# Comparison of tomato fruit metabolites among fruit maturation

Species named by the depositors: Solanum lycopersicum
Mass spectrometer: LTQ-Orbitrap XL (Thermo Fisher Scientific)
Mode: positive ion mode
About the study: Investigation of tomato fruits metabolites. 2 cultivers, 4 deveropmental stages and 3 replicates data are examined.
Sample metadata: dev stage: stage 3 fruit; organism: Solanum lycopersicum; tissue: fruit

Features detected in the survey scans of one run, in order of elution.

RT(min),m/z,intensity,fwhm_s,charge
91.33,688.521,6.3e4,819,-
91.36,468.389,9.2e4,817,-
91.43,235.175,7.8e4,20,-
91.62,235.189,4.7e4,16,-
91.62,235.170,4.4e4,20,-
92.02,235.175,8.0e4,28,-
92.02,327.073,3.5e4,22,-
92.11,408.368,8.1e4,910,-
92.11,1119.726,7.7e4,835,-
92.21,1101.696,9.6e4,1192,-
92.28,760.578,7.1e4,815,-
92.28,199.162,3.6e4,10,-
92.37,826.677,4.3e4,27,1
92.60,235.185,8.0e4,90,1
92.67,235.192,3.7e4,24,-
92.70,199.158,3.4e4,12,-
92.80,199.160,4.2e4,10,-
92.87,378.044,3.5e4,22,-
92.90,235.176,7.3e4,22,-
93.26,199.164,3.6e4,18,-
93.32,327.061,3.7e4,16,-
93.42,811.919,4.0e4,90,-
93.49,235.172,3.8e4,79,-
93.62,199.165,3.9e4,10,-
93.98,376.030,5.1e4,16,-
93.98,199.165,3.5e4,18,-
94.01,584.473,2.1e5,1031,-
94.01,438.379,1.6e5,1052,-
94.01,381.035,1.2e5,2199,-
94.01,151.035,5.1e4,746,-
94.08,235.174,6.7e4,20,-
94.34,235.175,6.6e4,16,-
94.37,235.185,8.7e4,53,-
94.51,512.415,9.2e4,817,-
94.51,235.176,8.1e4,33,-
94.51,327.053,3.6e4,20,-
94.54,235.187,7.8e4,23,-
94.54,712.491,3.6e4,122,1
94.57,199.162,4.0e4,29,-
94.57,336.202,3.6e4,457,-
94.67,527.435,8.2e4,837,-
94.70,102.091,2.0e5,369,-
94.70,312.998,4.0e4,819,-
94.70,327.079,3.6e4,16,-
94.77,235.176,9.8e4,22,-
94.96,364.342,3.8e4,784,-
95.19,235.169,4.0e4,51,-
95.29,199.162,3.5e4,20,-
95.32,703.540,6.9e4,785,-
95.42,199.163,3.6e4,14,-
95.62,235.175,9.0e4,37,-
95.62,747.566,3.9e4,817,-
95.65,818.412,6.0e4,114,-
95.68,327.055,3.7e4,16,-
95.81,199.164,3.7e4,26,-
95.88,641.270,3.8e4,815,1
95.95,327.071,3.8e4,14,-
95.98,199.161,3.7e4,21,-
96.04,235.175,6.9e4,10,-
96.11,565.567,3.4e4,37,1
96.50,235.173,5.8e4,35,-
96.50,235.189,5.2e4,31,-
96.50,199.163,4.4e4,20,-
96.53,236.178,5.6e4,720,-
96.63,327.062,4.0e4,18,-
96.66,235.175,8.1e4,41,-
96.66,235.185,8.1e4,47,-
96.83,199.164,3.8e4,14,-
97.15,235.175,8.0e4,33,-
97.28,810.415,2.9e5,789,-
97.28,235.187,6.0e4,16,-
97.32,1123.678,1.8e5,785,-
97.32,1118.723,1.1e5,815,-
97.32,1102.699,6.0e4,1072,-
97.32,1125.685,5.1e4,738,1
97.58,235.190,4.3e4,39,-
97.61,235.185,9.0e4,41,-
97.61,235.176,8.5e4,56,-
97.84,235.186,6.4e4,20,-
97.84,885.553,3.5e4,16,1
97.87,102.091,2.2e5,67,-
97.90,716.523,2.6e5,9,1
97.94,182.962,2.1e5,13,-
97.94,138.091,1.7e5,9,-
97.94,223.988,1.5e5,11,-
97.94,125.986,1.1e5,7,-
97.94,112.087,4.6e4,6,-
97.97,140.962,2.5e5,5,-
97.97,273.917,2.2e5,5,-
97.97,145.954,2.2e5,6,-
97.97,291.890,1.6e5,5,-
97.97,181.988,1.3e5,6,-
97.97,232.890,1.2e5,5,-
97.97,141.983,1.1e5,6,-
97.97,138.980,1.1e5,6,-
97.97,142.991,1.1e5,6,-
97.97,275.912,9.0e4,5,-
97.97,288.892,7.2e4,6,-
97.97,113.017,6.7e4,6,-
97.97,114.956,5.1e4,8,-
97.97,146.980,4.3e4,10,-
97.97,174.957,3.5e4,9,-
97.99,289.889,1.9e5,6,-
97.99,124.964,1.8e5,6,-
97.99,115.964,1.5e5,6,-
97.99,144.982,1.0e5,13,-
97.99,133.972,7.0e4,6,-
97.99,188.979,7.0e4,6,-
97.99,171.992,6.7e4,6,-
97.99,195.993,5.9e4,13,-
97.99,110.008,5.8e4,22,-
97.99,327.049,5.0e4,9,-
97.99,119.014,4.6e4,9,-
97.99,101.509,4.3e4,6,-
97.99,100.014,3.9e4,8,-
98.02,180.990,8.4e4,23,-
98.02,199.155,5.0e4,13,-
98.02,138.995,4.3e4,11,-
98.04,287.889,2.5e5,21,-
98.04,246.862,7.3e4,20,-
98.04,154.967,6.8e4,16,-
98.04,578.326,5.0e4,9,-
98.04,578.313,3.7e4,25,3
98.07,154.990,1.2e5,28,-
98.07,163.991,7.2e4,13,-
98.07,120.969,4.4e4,9,-
98.07,111.968,4.3e4,31,-
98.09,172.956,1.5e5,22,-
98.09,139.963,1.1e5,39,-
98.09,608.268,5.4e4,785,-
98.09,174.953,5.1e4,17,-
98.09,235.187,4.1e4,10,-
98.09,110.522,3.8e4,14,-
98.09,183.986,3.5e4,20,-
98.09,285.893,3.5e4,21,-
98.12,199.157,6.6e4,32,-
98.12,131.930,6.3e4,8,-
98.12,142.962,6.2e4,25,-
98.12,140.951,4.6e4,20,-
98.12,192.061,4.6e4,51,-
98.12,578.499,4.0e4,18,-
98.15,249.939,7.1e4,36,-
98.15,147.031,6.9e4,87,-
98.15,150.020,4.3e4,28,-
98.15,578.472,3.8e4,22,-
98.21,199.975,4.5e4,23,-
98.24,143.034,8.6e4,55,-
98.24,247.943,8.2e4,59,-
98.24,129.055,6.1e4,55,-
98.24,110.060,6.0e4,57,-
98.24,239.995,5.7e4,30,-
98.24,578.386,4.4e4,21,-
98.26,200.996,6.1e4,93,-
98.26,275.938,5.7e4,31,-
98.26,178.009,4.3e4,31,-
98.29,199.029,7.0e4,30,-
98.32,171.035,5.5e4,61,-
98.38,130.008,1.9e5,68,-
98.41,173.030,1.1e5,70,-
98.41,199.158,8.7e4,22,-
98.41,145.035,3.8e4,40,-
98.41,143.040,3.7e4,13,-
98.44,327.010,7.6e4,16,-
98.44,578.207,3.8e4,14,-
98.44,578.336,3.7e4,23,-
98.47,199.180,6.4e4,23,-
98.47,235.175,5.7e4,23,-
98.50,578.346,6.1e4,11,-
98.53,150.014,8.4e4,58,-
98.56,578.281,3.8e4,20,-
98.56,578.168,3.7e4,25,-
98.62,199.029,6.5e4,37,-
98.65,199.158,6.9e4,13,-
98.71,578.428,5.3e4,7,-
98.74,326.993,6.0e4,5,-
98.74,327.000,5.3e4,18,-
98.83,176.013,7.7e4,94,-
98.90,327.017,5.5e4,13,-
98.93,148.018,3.8e4,60,-
99.02,199.150,5.6e4,15,-
99.08,327.021,4.6e4,15,-
99.11,578.452,4.0e4,7,-
99.11,578.471,4.0e4,9,-
99.11,578.568,3.6e4,11,-
99.24,578.497,5.0e4,7,-
99.27,327.050,4.6e4,9,-
99.45,199.151,6.5e4,39,-
99.48,195.088,2.7e5,73,-
99.48,327.038,5.7e4,13,-
99.48,578.313,3.7e4,22,-
99.54,578.249,3.9e4,31,-
99.54,578.336,3.7e4,22,-
99.57,195.088,3.0e5,20,-
99.57,578.434,3.6e4,11,-
99.63,327.022,4.3e4,20,-
99.69,327.010,4.0e4,11,-
